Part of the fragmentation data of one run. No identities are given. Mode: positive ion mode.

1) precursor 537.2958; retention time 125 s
311.128 100
329.139 53
283.132 19
265.124 16
491.289 14
301.142 14
312.131 13
330.141 12
249.157 9
492.297 8
250.158 3
315.122 3
302.145 3

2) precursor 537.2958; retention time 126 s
311.128 100
329.139 55
265.121 24
283.133 21
249.157 17
491.292 17
312.132 14
301.145 11
492.295 6
330.144 5
284.138 3
250.162 2

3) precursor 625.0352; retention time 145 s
622.029 100
623.033 19
540.007 12
477.990 5
558.017 4
393.971 3
475.993 2
455.987 2
541.009 2
413.977 2
415.973 2
331.955 1

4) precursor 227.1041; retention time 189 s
145.017 100
189.043 69
163.028 66
100.992 55
161.065 41
207.055 39
139.051 28
205.092 24
227.102 16
181.038 15
119.004 14
183.077 14
124.990 12
100.112 12
143.001 9
126.043 7
161.011 7
148.056 6
190.044 5
174.074 5
187.029 5
56.967 5
115.007 5
117.040 5

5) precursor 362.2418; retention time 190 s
362.242 100

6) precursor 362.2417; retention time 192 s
362.242 100
344.231 1

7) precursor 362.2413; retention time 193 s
362.242 100

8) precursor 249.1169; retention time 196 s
189.044 100
233.069 96
145.017 87
163.028 58
227.103 57
207.054 53
161.065 48
205.091 43
100.992 37
249.116 36
183.078 31
139.051 31
181.038 21
119.000 16
174.072 14
126.044 11
152.058 11
190.048 10
117.039 10
234.074 9
124.991 8
187.030 8
143.003 7
159.034 7
160.056 7
196.083 5
148.057 5
225.063 5

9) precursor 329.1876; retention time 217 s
89.061 100
133.086 84
177.112 41
73.034 11
287.146 8
166.088 8

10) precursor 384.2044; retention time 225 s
384.204 100
89.060 13
381.699 10
133.087 6
177.113 5
207.052 3
233.070 3
381.196 3
189.042 3
382.199 2
161.063 2
277.098 2
359.688 2
234.073 2
321.125 2
163.028 1
278.099 1
199.094 1
218.098 1
134.092 1
145.018 1
196.085 1
193.040 1
131.077 1
156.078 1
221.141 1
215.089 1
251.074 1

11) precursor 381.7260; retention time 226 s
277.092 100
233.070 92
133.086 70
359.182 63
89.061 58
174.073 55
177.116 54
183.077 50
207.053 50
359.680 50
321.120 48
161.065 41
189.041 41
218.110 35
365.141 34
144.080 31

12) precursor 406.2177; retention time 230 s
406.219 100
133.087 14
89.059 7

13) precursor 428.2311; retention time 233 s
428.230 100
133.086 10
425.226 6
271.134 5
425.720 5
89.060 5
233.072 4
321.124 4

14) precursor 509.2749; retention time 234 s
509.274 100
506.267 12
89.060 6
506.770 4
481.261 4
437.235 3
133.087 3
349.181 2
449.235 2
450.233 2
393.209 2
493.259 2
507.266 2
438.238 1
482.263 1
484.248 1

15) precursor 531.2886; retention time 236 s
531.288 100
528.782 6
528.276 5
481.262 3
133.086 3
89.060 2
529.282 2
437.232 2
349.181 2
506.261 2
393.206 2
449.245 1
305.155 1
177.111 1
525.276 1
277.097 1
493.272 1
405.215 1
526.286 1
394.210 1
150.078 1
321.152 1
506.769 1
463.250 1
450.240 1

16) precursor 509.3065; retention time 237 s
472.254 100
472.758 41
89.060 25
473.259 14
133.085 10
145.087 6
177.110 6
101.059 5

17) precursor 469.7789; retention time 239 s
89.059 100
133.087 76
144.078 41
233.066 29
177.117 26
166.091 22
196.084 17

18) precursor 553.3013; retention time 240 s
553.302 100
133.085 20
145.087 7
177.115 6
89.060 6
481.267 3
551.300 3
550.290 3
550.810 3

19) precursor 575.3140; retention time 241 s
575.314 100
572.306 8
572.808 4
573.309 3
89.060 2
133.087 2
481.263 2
525.286 2
349.183 2
393.214 2
437.236 1
305.157 1
177.113 1
537.285 1
569.313 1
493.261 1
482.264 1
550.290 1
526.284 1
144.079 1
449.237 1

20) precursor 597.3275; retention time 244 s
597.327 100
594.320 5
594.814 4
133.086 3
595.323 3
89.060 3
437.235 2
393.209 2
481.259 2
525.287 2
493.262 1
569.320 1
581.316 1
177.114 1
449.243 1
350.189 1
526.288 1
537.291 1

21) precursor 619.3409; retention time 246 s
619.340 100
540.006 61
477.990 26
558.017 19
475.995 13
393.970 13
455.989 12
413.977 9
415.972 8
331.955 8
616.332 7
351.960 6
541.008 5
289.943 5
616.836 4
457.987 4
333.950 3
89.060 3
353.956 3
373.965 3
290.927 2
478.982 2
133.087 2
437.233 2
291.942 2
352.945 2
395.967 2
617.337 2

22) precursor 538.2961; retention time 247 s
538.296 100
133.086 5
177.107 3
535.783 3
535.289 3
214.915 3
479.138 2
193.047 2

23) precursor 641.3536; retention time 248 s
641.353 100
638.345 6
638.847 4
89.060 2
133.085 2
481.261 2
569.312 2
639.349 1
525.287 1
437.236 1
393.211 1
613.340 1
177.111 1
349.183 1
305.159 1
581.313 1
625.341 1
602.026 1
537.290 1
526.286 1
449.233 1
639.852 1
493.256 1
405.209 1

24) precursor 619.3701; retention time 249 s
540.007 100
477.990 40
558.018 34
475.995 22
393.971 21
455.987 19
415.972 14
413.977 12
331.954 10
541.010 10
351.960 8
133.086 7
289.945 6
457.983 6
89.060 5
269.940 5
373.965 4
329.960 4
290.927 4
352.945 4
353.957 4
333.950 3
248.982 3
478.984 3
391.975 3
395.971 3
291.939 3
411.984 3

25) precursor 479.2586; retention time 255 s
479.259 100
477.254 47
89.060 27
477.585 24
476.315 23
133.087 13
177.111 12
449.235 12
477.317 11
233.072 10
210.149 10
305.158 10
405.214 10
437.233 9
393.210 8
196.088 8

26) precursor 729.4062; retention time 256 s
729.407 100
133.086 7
89.060 4
726.391 3
177.112 2
481.270 2
144.075 2
569.315 1
726.895 1
701.398 1
145.092 1
494.265 1
669.370 1

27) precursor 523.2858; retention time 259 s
523.287 100
521.279 26
521.613 17
89.060 13
177.113 11
133.085 10
449.241 5
481.260 5
144.075 4
493.267 3
437.236 3
369.190 3
233.072 3
391.190 3
393.214 3
349.183 2
90.065 2

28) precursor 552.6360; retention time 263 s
552.636 100
550.627 17
481.270 12
89.061 9
550.968 8
525.285 6
177.109 5
115.075 5
393.215 4
449.239 4
221.137 4

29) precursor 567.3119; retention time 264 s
567.309 100
210.148 15
133.086 15
565.302 13
565.641 12
209.166 12
177.113 9
537.285 8
89.059 8
349.187 7
277.098 7
525.279 7
227.173 6
548.924 5
481.256 5

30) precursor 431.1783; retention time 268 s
431.178 100
124.937 13
287.063 13
185.115 4
288.065 1
425.161 1

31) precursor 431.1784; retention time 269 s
431.178 100
124.937 14
287.064 13
185.115 4
288.067 2
186.120 1

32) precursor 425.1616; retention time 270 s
425.161 100
299.058 27
281.048 18
325.072 11
317.064 4
180.957 4
369.101 4
162.948 4
136.930 4
300.058 4
307.057 3
224.983 3
154.942 2
175.065 2
201.077 2
343.083 2
265.052 2
351.086 2
282.045 1
176.068 1
381.127 1
124.936 1
198.969 1
216.979 1

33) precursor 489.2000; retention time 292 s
489.198 100
265.083 6

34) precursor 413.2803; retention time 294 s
413.280 100

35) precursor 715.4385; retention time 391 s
715.433 100
307.260 8
133.085 6
712.428 5
89.061 5
690.081 5
690.414 3
308.269 3
646.062 2
177.113 2
691.402 2

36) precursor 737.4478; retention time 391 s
737.448 100
307.263 9
734.443 5
734.771 3
671.414 3
89.059 2
719.763 2
308.272 2
734.102 2
177.111 2
735.114 1
525.293 1
133.085 1
221.138 1
158.967 1
398.894 1
675.390 1
145.087 1
690.079 1

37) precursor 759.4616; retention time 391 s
759.460 100
307.264 12
133.087 3
140.068 2
308.264 2
693.923 2
694.436 1
756.443 1
693.404 1
95.086 1
145.083 1
226.952 1
177.110 1
309.269 1
107.086 1
644.009 1

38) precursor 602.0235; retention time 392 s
602.021 100
307.263 23
557.992 9
133.087 6
558.330 5
600.017 4
308.265 4
581.312 4

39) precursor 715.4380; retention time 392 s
715.435 100
307.263 7
133.087 4
690.411 3
308.271 2
690.077 2
690.746 2
712.412 2
646.053 1
177.110 1
89.063 1
649.408 1
181.158 1

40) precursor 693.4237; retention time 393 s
693.421 100
690.411 16
690.075 10
690.744 10
691.076 10
307.261 7
675.402 6
133.088 5
308.264 4
646.720 4
646.046 3
646.383 3
89.062 3
691.410 3
592.978 2

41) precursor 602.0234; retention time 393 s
602.022 100
133.087 8
307.268 7
262.922 5

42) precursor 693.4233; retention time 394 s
693.420 100
690.414 46
690.742 34
690.080 30
691.076 26
307.266 26
133.085 10
691.407 9
646.387 8
226.950 7
675.737 6
691.745 6
216.924 5
132.986 4

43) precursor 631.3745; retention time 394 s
631.374 100
629.368 14
587.344 10
307.269 7
318.241 6
627.875 6
628.383 5
628.884 5

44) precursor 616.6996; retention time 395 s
540.004 100
616.696 80
558.015 51
477.989 41
393.971 26
413.977 16
475.990 15
415.977 12
455.986 9
331.958 9
125.993 8
289.941 8
352.949 7
351.964 7
287.951 6
373.964 6
309.956 6
247.932 5
457.986 5
248.979 5
395.969 5
204.974 5
270.000 5
195.126 5
307.262 4
333.951 4
411.983 4
354.936 4

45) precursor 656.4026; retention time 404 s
656.404 100
590.370 3
590.861 3
343.221 2
307.265 2
133.085 2
133.103 1
344.234 1
166.090 1

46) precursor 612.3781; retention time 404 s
612.377 100
307.264 4
343.223 3
546.329 2
133.087 2
158.965 1
95.085 1
144.077 1
200.955 1
263.234 1
569.315 1
609.359 1
308.262 1

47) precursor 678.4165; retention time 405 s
678.413 100
612.378 11
200.952 9
612.882 7
675.409 5
613.381 5
128.955 5
177.115 4

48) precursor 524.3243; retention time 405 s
524.323 100
307.264 7
308.263 2
95.088 2
133.084 2
306.725 1
343.223 1
123.116 1
147.119 1
309.278 1

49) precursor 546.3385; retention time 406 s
546.339 100
308.263 3
307.264 3
489.285 2
95.086 2
133.087 2
158.963 2
480.301 2
161.133 1
543.327 1
128.957 1

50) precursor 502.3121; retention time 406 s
502.311 100
89.061 8
307.263 7
81.067 3
128.954 3
95.086 3

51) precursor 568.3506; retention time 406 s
568.349 100
307.261 15
158.964 5
502.305 4

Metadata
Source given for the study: Marine Sediment
Acquired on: impact
Extract: 50% methanol
Material: marine reef sediment
Method: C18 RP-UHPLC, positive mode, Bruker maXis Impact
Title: SEED Sediment Samples Dec 2018
